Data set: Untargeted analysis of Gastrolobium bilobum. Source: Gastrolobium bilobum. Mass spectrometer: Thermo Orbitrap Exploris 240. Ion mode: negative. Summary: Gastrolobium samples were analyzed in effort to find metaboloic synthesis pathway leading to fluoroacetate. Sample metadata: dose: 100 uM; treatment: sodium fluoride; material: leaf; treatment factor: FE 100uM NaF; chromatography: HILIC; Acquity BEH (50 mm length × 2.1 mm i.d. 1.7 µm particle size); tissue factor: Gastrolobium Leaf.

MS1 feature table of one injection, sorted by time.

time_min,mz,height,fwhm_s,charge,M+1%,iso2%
0.26,235.0976,6.8e4,1,-,-,-
0.26,327.1454,6.8e4,1,-,-,-
0.26,397.1845,5.5e5,1,-,-,-
0.26,429.1217,4.2e5,1,-,-,-
0.26,179.0350,4.1e5,1,-,-,-
0.26,225.1132,3.9e5,1,-,-,-
0.26,287.0225,3.8e5,1,-,-,-
0.26,281.0733,3.8e5,1,-,-,-
0.26,272.0753,3.6e5,1,-,-,-
0.26,257.1396,2.7e5,1,-,-,-
0.26,275.1501,2.5e5,1,-,-,-
0.26,125.0972,2.2e5,1,-,-,-
0.26,241.1445,2.1e5,2,-,-,-
0.26,307.0592,2.1e5,1,-,-,-
0.26,270.0201,2.0e5,1,-,-,-
0.26,143.1078,2.0e5,1,-,-,-
0.26,291.2001,1.7e5,1,-,-,-
0.26,357.1921,1.7e5,1,-,-,-
0.26,328.0259,1.3e5,1,-,-,-
0.26,283.0702,1.2e5,1,-,-,-
0.26,351.0872,1.2e5,1,-,-,-
0.26,271.1550,1.1e5,1,-,-,-
0.26,257.1030,6.5e4,1,-,-,-
0.26,283.1551,6.5e4,1,-,-,-
0.26,309.0556,6.5e4,1,-,-,-
0.26,194.0461,5.6e4,1,-,-,-
0.27,325.1294,5.6e5,1,-,-,-
0.27,277.1842,2.5e5,1,-,-,-
0.27,199.0975,2.4e5,1,-,-,-
0.27,165.0191,2.2e5,1,-,-,-
0.27,213.1134,2.2e5,1,-,-,-
0.27,227.1289,2.1e5,1,-,-,-
0.27,304.0127,2.0e5,1,-,-,-
0.27,276.9935,1.6e5,1,-,-,-
0.27,361.1140,1.4e5,1,-,-,-
0.27,306.0140,1.3e5,1,-,-,-
0.27,297.0982,1.3e5,1,-,-,-
0.27,163.0250,1.1e5,1,-,-,-
0.27,273.1344,1.0e5,1,-,-,-
0.27,213.0768,9.0e4,2,-,-,-
0.27,154.9986,7.0e4,1,-,-,-
0.27,261.1342,6.5e4,1,-,-,-
0.27,374.1457,6.0e4,1,-,-,-
0.27,253.1082,5.1e4,1,-,-,-
0.27,314.0129,5.6e5,1,-,-,-
0.27,443.2330,5.3e5,1,-,-,-
0.27,211.1340,5.2e5,1,-,-,-
0.27,438.1771,4.3e5,1,1,22,-
0.27,137.0244,3.5e5,1,-,-,-
0.27,117.0193,2.2e5,1,-,-,-
0.27,243.1238,2.0e5,1,-,-,-
0.27,99.0088,1.8e5,1,-,-,-
0.27,129.0193,1.3e5,1,-,-,-
0.27,257.0248,1.2e5,1,-,-,-
0.27,227.0585,1.1e5,1,-,-,-
0.27,411.1580,1.0e5,1,-,-,-
0.27,229.0719,9.9e4,1,-,-,-
0.27,72.9931,7.7e4,1,-,-,-
0.27,364.0099,7.5e4,1,-,-,-
0.27,174.0125,7.2e4,1,-,-,-
0.27,273.0067,6.1e4,1,-,-,-
0.27,111.0087,5.7e4,1,-,-,-
0.27,331.1777,6.7e5,1,-,-,-
0.27,196.0615,6.6e5,1,-,-,-
0.27,159.0663,4.9e5,1,-,-,-
0.27,186.1136,4.5e5,1,-,-,-
0.27,338.1570,3.0e5,1,-,-,-
0.27,291.1051,2.6e5,1,-,-,-
0.27,333.0439,2.5e5,1,-,-,-
0.27,393.1405,1.9e5,0,-,-,-
0.27,197.0819,1.4e5,1,-,-,-
0.27,229.1081,1.3e5,1,-,-,-
0.27,323.1158,1.2e5,1,-,-,-
0.27,283.0822,1.2e5,1,-,-,-
0.27,219.0510,1.1e5,1,-,-,-
0.27,199.0613,7.0e4,2,-,-,-
0.27,294.0470,6.6e5,1,-,-,-
0.27,382.1290,5.1e5,0,-,-,-
0.27,227.0925,3.7e5,1,-,-,-
0.27,269.1312,3.1e5,1,1,17,-
0.27,145.0870,1.9e5,1,-,-,-
0.27,267.0278,1.4e5,1,-,-,-
0.27,321.1668,1.1e5,1,-,-,-
0.27,224.8036,5.1e4,1,-,-,-
0.28,399.1331,5.2e5,0,-,-,-
0.28,142.9986,2.0e5,1,-,-,-
0.28,339.0208,1.5e5,1,-,-,-
0.28,366.8573,1.0e5,2,-,-,-
0.28,345.9819,8.0e4,1,-,-,-
0.28,446.0940,6.5e4,1,-,-,-
0.28,207.0510,6.4e4,1,-,-,-
0.28,277.1228,5.0e5,1,-,-,-
0.28,212.8847,4.6e5,1,-,-,-
0.28,279.0105,3.7e5,1,-,-,-
0.28,391.1157,2.7e5,1,-,-,-
0.28,471.2206,2.6e5,1,-,-,-
0.28,243.0092,2.3e5,1,-,-,-
0.28,239.9036,2.2e5,1,-,-,-
0.28,205.0353,2.2e5,1,-,-,-
0.28,278.0681,2.1e5,1,-,-,-
